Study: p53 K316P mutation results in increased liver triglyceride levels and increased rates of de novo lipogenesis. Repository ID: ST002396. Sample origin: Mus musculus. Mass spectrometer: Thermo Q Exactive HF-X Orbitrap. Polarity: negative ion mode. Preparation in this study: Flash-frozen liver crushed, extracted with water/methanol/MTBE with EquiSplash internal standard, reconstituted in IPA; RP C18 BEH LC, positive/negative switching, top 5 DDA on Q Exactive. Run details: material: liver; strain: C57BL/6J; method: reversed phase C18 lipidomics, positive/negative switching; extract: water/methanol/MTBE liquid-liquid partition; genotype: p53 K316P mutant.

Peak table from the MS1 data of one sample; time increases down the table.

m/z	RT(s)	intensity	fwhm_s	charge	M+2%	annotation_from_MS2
904.6086	610	1.5e7	6	1	19
1721.1593	610	5.2e6	6	1	59
1647.1598	610	1.6e6	5	-	-
899.5666	611	9.7e6	8	1	20	PI 39:4, C48H85O13P [M-H]-
1598.1170	611	9.1e6	5	1	96
786.5305	611	6.2e6	17	1	-
1662.1697	611	5.1e6	6	1	67
1644.1239	611	4.1e6	9	1	61
844.5887	611	3.9e6	6	1	22
1624.1293	611	2.4e6	5	1	81
878.5929	613	5.0e8	8	1	17
818.5719	613	1.6e8	8	1	15
1712.1855	613	4.4e7	5	1	67
816.5777	613	3.2e7	6	1	-
1574.1172	613	1.0e7	8	1	51
1650.1707	613	6.6e6	5	1	57
946.5797	613	4.7e6	8	1	-
1688.1841	613	4.5e6	8	1	69
868.5624	613	2.4e6	6	1	41
1637.1570	613	2.3e6	8	-	-
1780.1740	613	2.1e6	5	1	-
756.5559	614	1.2e7	6	1	12
766.5397	615	4.4e7	9	1	-
1556.1076	615	1.1e7	5	1	56
709.5528	615	1.0e7	6	1	-
842.5936	615	5.0e6	17	-	-
1582.1213	615	4.4e6	5	1	62
1586.1206	615	3.9e6	5	1	-
778.5393	615	3.4e6	6	1	-
799.5509	615	1.6e6	6	-	-
800.5545	615	1.3e6	4	-	-
722.5141	616	1.5e8	7	1	11
748.5299	616	5.9e7	7	1	14
752.5246	616	4.6e7	7	1	13	PE 37:4, C42H76NO8P [M-H]-
1446.0346	616	2.2e6	5	-	-
1506.0882	616	2.2e6	4	1	63
1472.0499	616	2.1e6	4	1	51
1490.0580	616	2.0e6	5	-	-
1533.1109	616	1.9e6	7	-	-
790.5012	618	3.1e6	5	1	-	C42H74NNaO9P-
